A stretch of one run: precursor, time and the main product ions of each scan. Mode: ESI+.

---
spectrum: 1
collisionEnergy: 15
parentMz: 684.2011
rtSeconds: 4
mz: [147.065, 207.033, 221.084, 266.999, 341.017, 342.018, 343.018, 355.072, 429.086, 430.091]
i: [26.2, 38.7, 39.8, 39.3, 100.0, 37.4, 19.9, 31.4, 44.1, 18.2]

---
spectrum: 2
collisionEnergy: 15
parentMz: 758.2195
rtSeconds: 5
mz: [147.066, 207.034, 221.082, 281.052, 282.051, 326.966, 341.019, 355.068, 429.089, 503.107]
i: [33.8, 23.2, 33.7, 100.0, 31.2, 17.4, 52.0, 19.6, 18.4, 18.8]

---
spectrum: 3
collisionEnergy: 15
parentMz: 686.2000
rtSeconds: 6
mz: [222.088, 267.001, 341.017, 342.016, 343.013, 344.016, 357.065, 429.089, 430.090, 431.088]
i: [32.1, 55.1, 75.1, 100.0, 73.4, 32.2, 31.8, 33.5, 59.0, 59.9]

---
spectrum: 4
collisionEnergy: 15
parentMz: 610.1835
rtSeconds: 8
mz: [147.065, 221.084, 267.000, 267.998, 281.051, 282.052, 355.069, 356.072, 357.066, 400.982]
i: [30.6, 53.9, 82.8, 23.0, 64.8, 16.0, 100.0, 34.6, 16.4, 33.9]

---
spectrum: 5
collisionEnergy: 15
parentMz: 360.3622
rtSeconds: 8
mz: [119.085, 200.796, 229.159, 233.130, 235.081, 268.297, 268.305, 269.299, 269.305, 360.361]
i: [4.4, 3.4, 3.7, 3.9, 3.5, 52.1, 25.9, 3.5, 6.4, 100.0]

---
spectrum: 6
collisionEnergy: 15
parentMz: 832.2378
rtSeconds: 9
mz: [147.067, 221.085, 266.997, 281.051, 282.052, 341.014, 355.070, 356.070, 357.065, 429.087]
i: [21.6, 52.0, 19.2, 84.0, 24.4, 14.8, 100.0, 39.6, 19.8, 15.3]

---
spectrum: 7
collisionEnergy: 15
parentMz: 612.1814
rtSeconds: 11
mz: [147.065, 266.997, 267.998, 268.998, 281.050, 283.049, 356.069, 357.063, 358.063, 402.981]
i: [38.0, 80.8, 41.9, 71.5, 57.7, 55.4, 100.0, 78.8, 36.3, 40.6]

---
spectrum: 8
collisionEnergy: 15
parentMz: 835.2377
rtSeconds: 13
mz: [221.086, 266.998, 281.053, 282.052, 343.012, 355.071, 356.069, 357.063, 357.073, 835.238]
i: [55.2, 49.0, 100.0, 88.2, 55.5, 73.7, 79.5, 74.5, 68.0, 45.2]

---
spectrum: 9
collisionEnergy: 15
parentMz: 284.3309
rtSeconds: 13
mz: [111.080, 112.893, 115.058, 157.065, 161.097, 172.111, 180.959, 241.232, 252.945, 284.333]
i: [7.2, 9.3, 11.7, 13.8, 7.7, 8.2, 7.2, 7.5, 9.1, 100.0]

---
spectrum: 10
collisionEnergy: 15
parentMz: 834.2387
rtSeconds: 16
mz: [221.084, 222.087, 266.998, 281.051, 282.055, 341.015, 355.069, 356.069, 357.068, 834.234]
i: [45.2, 24.0, 62.1, 83.5, 35.2, 30.7, 100.0, 65.9, 58.1, 27.8]

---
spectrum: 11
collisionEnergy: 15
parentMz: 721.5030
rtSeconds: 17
mz: [114.897, 139.913, 176.872, 271.214, 393.084, 513.036, 520.035, 536.237, 650.009, 721.507]
i: [72.8, 58.8, 51.9, 53.3, 63.0, 68.7, 67.3, 49.0, 56.1, 100.0]

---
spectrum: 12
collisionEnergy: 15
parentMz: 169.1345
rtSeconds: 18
mz: [110.069, 113.072, 169.134]
i: [70.3, 100.0, 48.7]

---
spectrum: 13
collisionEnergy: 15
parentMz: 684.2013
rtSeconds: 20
mz: [147.065, 207.033, 221.084, 267.001, 281.050, 341.016, 342.018, 343.017, 355.069, 429.090]
i: [24.1, 39.8, 34.3, 26.0, 23.2, 100.0, 25.0, 21.4, 42.5, 48.5]

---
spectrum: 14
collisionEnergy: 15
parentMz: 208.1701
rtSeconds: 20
mz: [162.092, 176.104, 176.108, 177.115, 178.123, 192.139, 193.144, 193.149, 198.813, 208.170]
i: [15.3, 8.5, 22.3, 16.3, 52.7, 100.0, 59.1, 20.5, 8.9, 89.6]

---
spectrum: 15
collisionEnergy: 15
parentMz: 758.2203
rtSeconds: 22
mz: [147.067, 207.032, 221.084, 267.000, 281.051, 282.050, 326.967, 341.017, 342.018, 415.041]
i: [24.7, 15.4, 33.0, 14.4, 100.0, 20.8, 13.0, 27.3, 17.1, 17.3]

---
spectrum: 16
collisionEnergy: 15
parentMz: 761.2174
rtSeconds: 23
mz: [147.066, 207.032, 281.053, 282.053, 283.046, 283.053, 341.017, 342.018, 343.016, 761.217]
i: [48.5, 30.4, 100.0, 59.0, 40.5, 52.2, 29.2, 19.5, 62.4, 32.7]

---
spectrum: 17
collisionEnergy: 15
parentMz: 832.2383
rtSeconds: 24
mz: [147.066, 207.033, 221.085, 222.087, 266.999, 281.050, 282.051, 341.016, 355.070, 356.069]
i: [26.4, 22.4, 40.0, 12.2, 33.9, 63.8, 24.2, 25.5, 100.0, 25.1]

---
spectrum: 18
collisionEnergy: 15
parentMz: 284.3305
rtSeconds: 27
mz: [105.069, 105.074, 138.893, 184.172, 202.914, 206.834, 240.234, 242.959, 268.091, 284.331]
i: [5.2, 7.3, 6.3, 4.5, 4.4, 4.4, 7.5, 4.5, 5.4, 100.0]

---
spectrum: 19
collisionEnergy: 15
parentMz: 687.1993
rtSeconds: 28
mz: [112.897, 221.085, 268.994, 341.015, 342.021, 343.018, 355.071, 357.069, 431.089, 432.082]
i: [26.5, 51.3, 25.8, 100.0, 30.4, 78.8, 29.1, 33.5, 52.2, 26.5]

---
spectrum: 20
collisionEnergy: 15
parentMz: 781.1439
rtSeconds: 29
mz: [139.113, 438.741, 509.442, 509.464, 537.484, 656.654, 675.984, 686.812, 779.149, 781.148]
i: [9.7, 11.5, 9.7, 38.2, 11.7, 13.8, 11.8, 17.2, 12.0, 100.0]

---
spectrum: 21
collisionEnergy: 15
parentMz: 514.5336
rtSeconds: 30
mz: [114.893, 135.118, 189.048, 240.269, 241.270, 367.231, 422.473, 423.475, 457.285, 514.533]
i: [5.2, 4.8, 3.6, 14.2, 18.8, 3.6, 57.7, 9.6, 5.6, 100.0]

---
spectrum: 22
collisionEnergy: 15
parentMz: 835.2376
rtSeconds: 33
mz: [147.066, 221.083, 268.999, 281.050, 283.049, 341.018, 355.068, 356.069, 357.070, 835.238]
i: [51.4, 61.5, 46.1, 99.5, 45.9, 48.3, 88.7, 55.8, 100.0, 53.9]

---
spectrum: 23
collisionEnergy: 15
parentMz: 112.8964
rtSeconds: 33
mz: [111.002]
i: [100.0]

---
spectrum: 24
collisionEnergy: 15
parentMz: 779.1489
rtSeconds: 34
mz: [112.895, 114.893, 119.084, 412.452, 462.173, 507.436, 509.456, 523.463, 702.844, 779.149]
i: [18.0, 13.8, 7.4, 7.8, 9.2, 15.7, 7.4, 17.8, 12.7, 100.0]

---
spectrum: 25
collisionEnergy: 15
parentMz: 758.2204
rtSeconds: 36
mz: [147.066, 207.033, 221.084, 281.051, 282.053, 326.964, 341.018, 342.017, 355.071, 429.088]
i: [17.8, 20.0, 30.9, 100.0, 18.8, 18.7, 40.5, 18.1, 21.6, 18.3]

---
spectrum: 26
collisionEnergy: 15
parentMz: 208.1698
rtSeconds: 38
mz: [136.077, 137.085, 162.092, 176.106, 177.116, 178.124, 192.139, 193.145, 193.169, 208.169]
i: [5.1, 6.2, 22.1, 17.9, 10.1, 56.0, 100.0, 51.7, 3.8, 91.0]

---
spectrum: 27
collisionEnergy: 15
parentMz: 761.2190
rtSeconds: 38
mz: [147.067, 207.031, 221.085, 281.047, 281.055, 282.053, 283.049, 305.308, 343.011, 343.018]
i: [55.9, 41.2, 43.5, 60.5, 74.0, 100.0, 66.1, 51.0, 49.5, 42.1]

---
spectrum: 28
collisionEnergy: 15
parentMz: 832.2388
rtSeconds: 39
mz: [147.065, 207.033, 221.086, 266.999, 281.050, 282.051, 341.018, 355.071, 356.069, 415.037]
i: [17.2, 17.9, 45.8, 25.6, 59.2, 15.9, 25.2, 100.0, 31.6, 17.4]

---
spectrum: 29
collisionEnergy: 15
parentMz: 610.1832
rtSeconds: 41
mz: [147.066, 221.084, 267.000, 267.998, 281.050, 282.052, 355.068, 356.070, 357.069, 400.985]
i: [24.7, 46.3, 62.5, 15.4, 56.2, 18.8, 100.0, 40.3, 17.4, 24.4]

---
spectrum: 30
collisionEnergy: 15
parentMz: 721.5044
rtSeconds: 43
mz: [112.898, 265.043, 413.200, 510.409, 575.509, 596.406, 653.380, 675.280, 721.499, 721.514]
i: [100.0, 30.8, 27.3, 27.3, 32.5, 29.1, 48.7, 28.2, 39.6, 45.9]

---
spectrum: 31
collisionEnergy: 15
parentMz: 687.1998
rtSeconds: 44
mz: [221.083, 223.083, 283.052, 341.019, 342.018, 343.014, 344.017, 356.073, 357.065, 431.086]
i: [36.5, 35.7, 29.6, 56.5, 39.5, 100.0, 32.6, 28.5, 31.0, 45.5]

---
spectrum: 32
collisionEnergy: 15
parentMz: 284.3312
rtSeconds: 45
mz: [119.086, 166.929, 196.071, 197.122, 226.133, 230.128, 236.288, 250.968, 266.023, 284.331]
i: [4.4, 3.2, 3.4, 3.6, 4.6, 2.9, 3.1, 2.3, 2.3, 100.0]

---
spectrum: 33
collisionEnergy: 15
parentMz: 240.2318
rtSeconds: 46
mz: [151.080, 155.119, 157.097, 176.979, 182.816, 183.112, 184.110, 187.108, 216.135, 226.113]
i: [100.0, 86.5, 75.7, 91.9, 78.2, 86.5, 100.0, 59.5, 56.8, 70.3]

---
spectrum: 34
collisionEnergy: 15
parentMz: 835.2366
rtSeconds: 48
mz: [147.067, 221.086, 267.000, 281.050, 282.053, 283.045, 355.069, 356.067, 357.066, 358.069]
i: [63.9, 59.8, 30.1, 87.4, 39.1, 45.7, 100.0, 67.5, 86.3, 27.8]

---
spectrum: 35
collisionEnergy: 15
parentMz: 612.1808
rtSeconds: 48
mz: [124.940, 147.065, 221.084, 266.999, 268.000, 281.053, 282.045, 355.070, 356.070, 357.067]
i: [26.0, 29.3, 49.1, 100.0, 46.4, 38.7, 38.2, 44.4, 53.4, 60.6]

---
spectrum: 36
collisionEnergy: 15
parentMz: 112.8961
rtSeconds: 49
mz: [107.938]
i: [100.0]

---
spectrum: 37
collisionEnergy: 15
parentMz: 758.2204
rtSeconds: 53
mz: [147.066, 207.031, 221.085, 281.051, 282.052, 341.016, 342.017, 355.070, 503.104, 758.219]
i: [20.7, 20.3, 34.6, 100.0, 34.9, 36.7, 18.0, 21.6, 13.2, 11.0]

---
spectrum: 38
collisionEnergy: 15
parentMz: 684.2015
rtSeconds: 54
mz: [147.066, 207.033, 221.084, 281.052, 341.018, 342.016, 343.017, 355.070, 429.088, 430.089]
i: [26.2, 47.0, 43.1, 31.9, 100.0, 36.5, 27.3, 42.7, 71.3, 28.8]

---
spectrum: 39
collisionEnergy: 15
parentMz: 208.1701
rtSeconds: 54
mz: [162.091, 176.106, 177.114, 178.123, 179.128, 192.138, 192.142, 193.141, 193.146, 208.170]
i: [14.5, 8.9, 10.9, 45.6, 11.5, 68.7, 26.3, 21.0, 44.9, 100.0]

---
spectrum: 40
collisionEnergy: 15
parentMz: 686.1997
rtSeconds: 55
mz: [147.065, 207.032, 221.084, 267.998, 281.051, 341.017, 342.016, 343.015, 430.089, 431.087]
i: [35.3, 69.8, 45.8, 40.1, 32.7, 86.9, 96.3, 100.0, 44.2, 70.4]

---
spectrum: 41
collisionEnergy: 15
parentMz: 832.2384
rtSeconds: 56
mz: [147.067, 221.085, 267.000, 281.051, 282.053, 341.019, 342.020, 355.070, 356.071, 357.068]
i: [23.4, 51.1, 28.9, 83.5, 18.8, 28.6, 18.1, 100.0, 33.1, 22.8]

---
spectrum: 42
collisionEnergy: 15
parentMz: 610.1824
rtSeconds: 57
mz: [147.066, 221.085, 235.281, 266.999, 268.000, 268.995, 281.050, 355.070, 357.062, 400.984]
i: [18.4, 37.7, 12.7, 72.6, 21.8, 10.4, 36.6, 100.0, 11.8, 21.3]

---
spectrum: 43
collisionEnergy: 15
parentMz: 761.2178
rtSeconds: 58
mz: [147.067, 207.032, 221.084, 221.091, 281.051, 282.050, 283.044, 283.052, 343.018, 761.219]
i: [56.8, 51.3, 34.8, 29.2, 100.0, 79.6, 60.1, 57.5, 30.4, 33.2]

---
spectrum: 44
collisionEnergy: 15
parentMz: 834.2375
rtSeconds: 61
mz: [147.065, 207.033, 221.084, 267.000, 281.052, 282.050, 341.017, 355.069, 356.073, 357.069]
i: [28.4, 28.5, 36.3, 33.9, 66.7, 34.6, 48.4, 100.0, 72.5, 38.7]

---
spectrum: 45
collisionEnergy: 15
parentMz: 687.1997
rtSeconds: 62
mz: [147.064, 207.032, 221.087, 223.083, 267.000, 341.014, 342.023, 343.010, 343.018, 355.068]
i: [52.8, 69.8, 69.3, 49.9, 58.4, 100.0, 49.4, 62.1, 58.1, 43.6]

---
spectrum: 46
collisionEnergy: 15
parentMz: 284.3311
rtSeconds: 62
mz: [101.038, 114.050, 157.089, 185.095, 193.169, 195.084, 202.037, 230.814, 267.002, 284.332]
i: [3.8, 29.2, 5.1, 4.2, 4.2, 4.4, 4.4, 5.4, 4.3, 100.0]

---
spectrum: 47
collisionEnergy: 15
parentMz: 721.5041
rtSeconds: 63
mz: [134.924, 152.107, 176.877, 311.091, 336.261, 345.748, 472.971, 578.795, 670.833, 721.506]
i: [100.0, 68.3, 94.3, 69.8, 58.7, 63.5, 63.5, 85.7, 74.6, 77.6]

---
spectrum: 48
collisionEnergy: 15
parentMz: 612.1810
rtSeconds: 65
mz: [221.083, 266.997, 268.001, 268.999, 281.050, 328.967, 355.072, 356.069, 357.062, 357.073]
i: [91.2, 76.9, 96.7, 47.7, 54.6, 31.6, 61.8, 100.0, 54.6, 48.6]

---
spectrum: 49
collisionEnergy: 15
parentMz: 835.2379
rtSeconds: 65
mz: [207.033, 221.087, 266.998, 268.998, 281.056, 282.047, 283.050, 355.070, 356.071, 357.070]
i: [53.9, 50.8, 74.2, 52.5, 51.9, 64.3, 66.3, 53.3, 74.7, 100.0]

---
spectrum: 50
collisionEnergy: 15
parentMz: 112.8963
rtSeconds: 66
mz: [111.803, 113.032]
i: [96.0, 100.0]

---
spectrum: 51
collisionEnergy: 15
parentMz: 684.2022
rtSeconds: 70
mz: [147.065, 207.032, 221.085, 266.998, 281.050, 341.017, 342.019, 343.014, 355.070, 429.088]
i: [20.0, 33.3, 35.3, 22.8, 20.3, 100.0, 25.1, 16.6, 34.8, 45.3]

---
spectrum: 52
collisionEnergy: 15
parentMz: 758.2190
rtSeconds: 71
mz: [147.067, 207.033, 221.085, 281.052, 282.051, 326.968, 341.018, 342.018, 429.088, 503.106]
i: [21.8, 16.2, 30.8, 100.0, 24.3, 18.3, 44.9, 13.7, 19.0, 16.6]

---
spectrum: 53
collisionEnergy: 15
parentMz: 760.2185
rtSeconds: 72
mz: [147.065, 207.032, 221.085, 281.052, 282.049, 282.056, 283.051, 341.018, 342.017, 760.215]
i: [37.2, 37.2, 37.4, 100.0, 49.8, 34.8, 34.5, 47.7, 30.2, 24.9]

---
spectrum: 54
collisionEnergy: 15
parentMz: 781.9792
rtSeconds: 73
mz: [123.118, 145.049, 159.065, 202.108, 216.124, 285.183, 391.743, 533.331, 574.370, 781.979]
i: [9.1, 9.2, 13.6, 20.1, 42.1, 12.0, 7.6, 10.3, 11.2, 100.0]

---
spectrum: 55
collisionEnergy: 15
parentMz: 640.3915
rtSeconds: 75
mz: [159.065, 202.107, 216.124, 337.024, 338.025, 339.028, 527.184, 583.246, 584.247, 640.390]
i: [16.4, 25.4, 50.3, 23.3, 33.1, 29.7, 42.6, 100.0, 39.1, 53.5]

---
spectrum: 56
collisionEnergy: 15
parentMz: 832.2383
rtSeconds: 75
mz: [221.085, 266.999, 281.051, 282.051, 326.968, 355.069, 356.071, 357.065, 400.981, 415.033]
i: [55.4, 32.2, 96.5, 25.0, 19.4, 100.0, 38.3, 18.9, 15.1, 15.8]

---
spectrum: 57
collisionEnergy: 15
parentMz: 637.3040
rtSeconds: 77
mz: [147.117, 337.024, 338.027, 393.086, 469.117, 525.179, 526.182, 581.242, 582.245, 637.305]
i: [7.0, 46.1, 4.9, 18.5, 11.9, 46.5, 12.0, 100.0, 28.3, 41.1]

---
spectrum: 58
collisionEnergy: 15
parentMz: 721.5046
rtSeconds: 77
mz: [112.895, 124.081, 153.106, 165.048, 216.125, 220.790, 325.725, 554.457, 645.263, 721.503]
i: [26.4, 40.8, 28.1, 27.3, 28.1, 23.4, 23.0, 23.8, 30.4, 100.0]

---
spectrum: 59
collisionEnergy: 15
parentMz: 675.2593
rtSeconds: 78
mz: [127.050, 165.049, 170.059, 210.087, 211.092, 304.166, 513.246, 514.251, 581.251, 675.261]
i: [21.6, 17.7, 3.7, 68.0, 3.9, 15.8, 27.3, 4.9, 3.5, 100.0]

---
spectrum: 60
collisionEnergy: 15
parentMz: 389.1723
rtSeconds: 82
mz: [149.024, 162.111, 275.178, 292.203, 302.189, 318.976, 325.158, 372.381, 376.260, 389.176]
i: [25.2, 6.3, 12.5, 10.4, 16.3, 7.7, 6.3, 7.4, 100.0, 30.4]

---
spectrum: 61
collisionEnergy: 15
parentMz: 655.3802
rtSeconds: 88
mz: [133.088, 177.111, 369.183, 459.273, 517.373, 543.193, 599.254, 641.485, 642.474, 655.381]
i: [5.5, 1.9, 1.6, 2.6, 2.0, 2.6, 3.5, 10.8, 1.8, 100.0]

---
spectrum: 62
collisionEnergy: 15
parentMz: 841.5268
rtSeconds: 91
mz: [840.566, 840.586, 841.527, 841.575]
i: [1.9, 0.7, 100.0, 0.7]

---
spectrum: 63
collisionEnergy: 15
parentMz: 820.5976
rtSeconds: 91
mz: [133.086, 177.111, 339.293, 397.244, 635.379, 636.377, 636.391, 650.513, 651.529, 820.597]
i: [15.9, 8.7, 5.0, 3.9, 43.3, 3.4, 10.6, 3.9, 4.9, 100.0]

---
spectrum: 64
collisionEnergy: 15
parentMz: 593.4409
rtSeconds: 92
mz: [102.066, 119.088, 133.088, 177.113, 310.315, 353.213, 355.370, 503.305, 506.263, 593.434]
i: [45.2, 50.8, 100.0, 64.6, 35.0, 32.3, 26.9, 39.3, 25.9, 30.2]

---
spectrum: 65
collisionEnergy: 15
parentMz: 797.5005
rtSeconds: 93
mz: [112.895, 170.053, 339.285, 486.146, 496.933, 627.520, 627.540, 722.445, 743.862, 797.502]
i: [1.5, 2.6, 1.6, 1.7, 1.5, 3.8, 2.8, 1.4, 1.5, 100.0]

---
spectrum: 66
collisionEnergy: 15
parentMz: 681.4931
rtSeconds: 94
mz: [133.087, 177.112, 207.033, 221.084, 266.998, 281.050, 341.018, 355.069, 429.085, 681.487]
i: [72.6, 33.7, 21.9, 37.2, 23.2, 19.7, 100.0, 28.7, 28.0, 39.2]

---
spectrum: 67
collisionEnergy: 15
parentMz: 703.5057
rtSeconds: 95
mz: [102.068, 117.093, 124.081, 133.087, 177.112, 694.981, 694.997, 695.497, 695.994, 703.500]
i: [37.2, 11.8, 29.7, 100.0, 52.0, 26.6, 18.9, 13.8, 10.0, 34.6]

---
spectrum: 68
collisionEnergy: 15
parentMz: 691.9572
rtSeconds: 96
mz: [133.086, 134.091, 163.112, 276.131, 311.295, 371.246, 655.725, 659.545, 673.330, 677.303]
i: [100.0, 61.5, 74.7, 60.4, 90.3, 57.1, 57.1, 71.4, 68.1, 63.7]

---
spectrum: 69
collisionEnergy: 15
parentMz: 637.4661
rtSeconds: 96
mz: [133.089, 283.259, 337.015, 337.025, 469.114, 525.180, 526.179, 581.229, 581.243, 582.240]
i: [33.2, 20.4, 22.4, 82.9, 23.3, 86.1, 24.1, 24.0, 100.0, 27.9]

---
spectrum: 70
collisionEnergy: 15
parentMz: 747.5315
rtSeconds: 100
mz: [112.896, 133.085, 178.116, 199.127, 286.937, 634.433, 703.942, 710.426, 711.415, 747.542]
i: [29.4, 60.0, 27.1, 31.3, 35.5, 39.3, 27.1, 53.0, 100.0, 54.9]

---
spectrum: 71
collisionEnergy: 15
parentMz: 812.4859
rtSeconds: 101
mz: [133.086, 177.112, 184.074, 755.493, 776.462, 776.963, 777.447, 777.467, 805.553, 812.489]
i: [2.3, 0.9, 3.4, 1.6, 2.3, 1.8, 1.0, 2.5, 1.3, 100.0]

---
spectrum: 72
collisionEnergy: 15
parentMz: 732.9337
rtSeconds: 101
mz: [133.085, 184.071, 218.081, 685.891, 709.270, 724.447, 725.887, 731.311, 731.331, 732.926]
i: [20.4, 14.0, 14.8, 15.6, 11.9, 11.9, 13.3, 59.1, 18.5, 100.0]

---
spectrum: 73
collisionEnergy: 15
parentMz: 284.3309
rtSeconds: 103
mz: [107.086, 159.196, 165.071, 166.078, 169.101, 240.232, 241.236, 284.331]
i: [0.5, 0.6, 0.6, 0.6, 1.0, 6.2, 0.9, 100.0]

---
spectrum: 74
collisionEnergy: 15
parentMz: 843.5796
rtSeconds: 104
mz: [177.113, 184.071, 184.077, 785.434, 785.453, 786.444, 786.461, 787.457, 837.531, 843.583]
i: [21.3, 100.0, 41.6, 37.1, 76.3, 20.5, 43.3, 54.4, 20.0, 84.0]

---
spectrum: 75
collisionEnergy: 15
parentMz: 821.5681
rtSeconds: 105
mz: [125.002, 184.074, 185.078, 821.575]
i: [6.4, 100.0, 10.1, 3.7]

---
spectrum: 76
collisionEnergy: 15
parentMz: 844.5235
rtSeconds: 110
mz: [162.956, 184.074, 661.460, 662.462, 784.438, 785.449, 786.453, 787.458, 788.459, 844.523]
i: [3.0, 12.8, 8.2, 4.4, 2.6, 66.0, 35.3, 18.8, 5.8, 100.0]

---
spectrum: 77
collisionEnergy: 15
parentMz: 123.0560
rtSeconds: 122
mz: [105.044, 106.029, 107.033, 107.920, 123.055]
i: [2.3, 4.3, 3.6, 2.0, 100.0]

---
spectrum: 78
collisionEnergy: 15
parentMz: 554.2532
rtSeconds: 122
mz: [163.978, 500.223, 518.231, 519.237, 520.228, 536.242, 537.233, 537.253, 538.234, 554.252]
i: [6.8, 4.0, 26.7, 6.6, 4.1, 41.1, 3.6, 6.0, 3.8, 100.0]

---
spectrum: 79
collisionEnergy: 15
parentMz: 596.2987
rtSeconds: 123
mz: [185.098, 198.106, 210.107, 211.114, 212.121, 278.186, 354.185, 552.308, 553.315, 596.299]
i: [83.8, 38.2, 19.6, 22.6, 18.1, 28.2, 16.0, 100.0, 23.0, 27.2]

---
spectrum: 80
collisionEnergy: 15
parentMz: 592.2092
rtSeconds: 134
mz: [126.025, 185.099, 198.106, 211.117, 278.185, 384.200, 552.309, 554.247, 592.209]
i: [0.8, 2.7, 1.3, 0.6, 0.8, 0.9, 3.9, 0.8, 100.0]

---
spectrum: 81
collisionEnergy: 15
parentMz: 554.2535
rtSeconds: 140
mz: [411.228, 412.234, 429.240, 430.239, 500.221, 518.233, 519.239, 536.243, 537.242, 554.252]
i: [30.0, 12.9, 61.1, 11.5, 41.3, 65.3, 12.6, 60.9, 16.2, 100.0]

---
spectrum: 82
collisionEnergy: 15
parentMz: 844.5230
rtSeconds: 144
mz: [162.957, 184.075, 661.464, 662.463, 785.439, 785.457, 786.447, 786.461, 787.460, 844.521]
i: [4.5, 9.6, 8.6, 4.0, 35.3, 34.0, 36.1, 14.4, 26.5, 100.0]

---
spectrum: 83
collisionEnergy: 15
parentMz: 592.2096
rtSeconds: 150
mz: [185.098, 198.105, 211.112, 278.183, 354.182, 552.308, 592.209]
i: [3.2, 1.3, 0.5, 0.6, 0.5, 2.7, 100.0]

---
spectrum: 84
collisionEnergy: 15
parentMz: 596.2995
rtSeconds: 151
mz: [185.098, 186.103, 198.106, 211.114, 212.122, 278.186, 384.193, 552.309, 553.313, 596.301]
i: [100.0, 15.9, 40.5, 29.1, 13.6, 24.5, 15.6, 75.9, 28.2, 16.8]

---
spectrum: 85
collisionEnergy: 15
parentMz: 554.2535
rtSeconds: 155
mz: [411.229, 429.240, 430.245, 500.221, 518.231, 519.236, 536.234, 536.245, 537.246, 554.252]
i: [34.2, 57.3, 13.5, 42.3, 62.7, 20.1, 17.0, 50.0, 18.8, 100.0]

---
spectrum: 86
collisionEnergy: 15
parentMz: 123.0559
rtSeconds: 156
mz: [106.030, 107.032, 121.042, 123.056]
i: [6.5, 1.7, 2.0, 100.0]

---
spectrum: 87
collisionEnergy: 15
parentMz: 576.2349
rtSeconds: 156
mz: [185.100, 576.236]
i: [0.8, 100.0]

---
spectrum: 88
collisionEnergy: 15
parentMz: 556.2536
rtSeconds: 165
mz: [430.242, 431.247, 501.220, 502.222, 519.237, 520.236, 537.245, 538.244, 539.240, 556.251]
i: [51.8, 28.0, 50.2, 31.5, 63.7, 57.4, 70.9, 95.9, 27.1, 100.0]

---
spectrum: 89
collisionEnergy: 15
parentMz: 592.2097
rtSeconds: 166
mz: [185.099, 198.105, 552.309, 592.210]
i: [1.5, 0.7, 1.6, 100.0]

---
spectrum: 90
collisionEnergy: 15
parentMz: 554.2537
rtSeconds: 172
mz: [411.230, 429.239, 430.243, 500.221, 501.221, 518.232, 519.236, 536.243, 537.245, 554.253]
i: [52.5, 72.5, 18.4, 66.1, 18.0, 72.3, 21.4, 70.3, 22.4, 100.0]

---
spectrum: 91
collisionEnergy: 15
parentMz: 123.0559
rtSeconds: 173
mz: [123.056, 123.060, 123.284]
i: [100.0, 35.3, 2.5]

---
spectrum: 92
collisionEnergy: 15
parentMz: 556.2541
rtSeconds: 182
mz: [412.233, 430.242, 501.222, 502.218, 519.235, 520.229, 537.244, 538.236, 538.251, 556.254]
i: [30.3, 36.6, 31.9, 51.2, 33.9, 37.2, 29.3, 43.7, 29.4, 100.0]

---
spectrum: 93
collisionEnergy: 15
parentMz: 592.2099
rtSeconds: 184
mz: [185.098, 552.315, 592.210]
i: [0.6, 0.6, 100.0]

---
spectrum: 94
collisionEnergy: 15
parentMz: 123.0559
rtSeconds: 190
mz: [105.745, 106.028, 106.659, 123.056]
i: [2.2, 7.1, 2.4, 100.0]

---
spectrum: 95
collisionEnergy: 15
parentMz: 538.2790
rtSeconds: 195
mz: [148.004, 184.074, 395.255, 413.265, 414.268, 484.248, 485.256, 502.257, 503.263, 520.267]
i: [100.0, 54.4, 32.5, 35.5, 11.7, 54.9, 10.8, 55.1, 11.3, 30.0]

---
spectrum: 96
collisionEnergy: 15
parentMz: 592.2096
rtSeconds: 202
mz: [185.099, 532.245, 532.255, 533.258, 554.239, 592.210]
i: [1.0, 0.5, 0.6, 0.6, 0.5, 100.0]

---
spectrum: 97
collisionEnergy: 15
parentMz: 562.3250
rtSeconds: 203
mz: [104.108, 184.074, 502.240, 503.252, 504.249, 504.259, 505.241, 505.254, 507.246, 562.323]
i: [99.7, 8.0, 5.8, 100.0, 9.1, 12.4, 10.7, 7.4, 39.7, 51.9]

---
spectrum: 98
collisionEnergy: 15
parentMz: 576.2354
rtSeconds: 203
mz: [104.108, 184.075, 521.206, 576.236]
i: [0.9, 1.3, 0.6, 100.0]

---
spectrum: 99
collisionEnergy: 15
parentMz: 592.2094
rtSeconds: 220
mz: [104.107, 185.098, 518.318, 552.305, 554.243, 592.210]
i: [0.6, 1.3, 0.6, 0.9, 0.8, 100.0]

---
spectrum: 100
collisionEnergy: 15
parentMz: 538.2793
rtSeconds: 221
mz: [148.005, 184.074, 395.257, 413.265, 483.249, 484.249, 485.251, 502.259, 503.263, 520.267]
i: [100.0, 58.1, 33.8, 53.2, 44.8, 53.4, 17.8, 76.6, 20.6, 31.7]

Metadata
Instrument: Waters SYNAPT G2-S
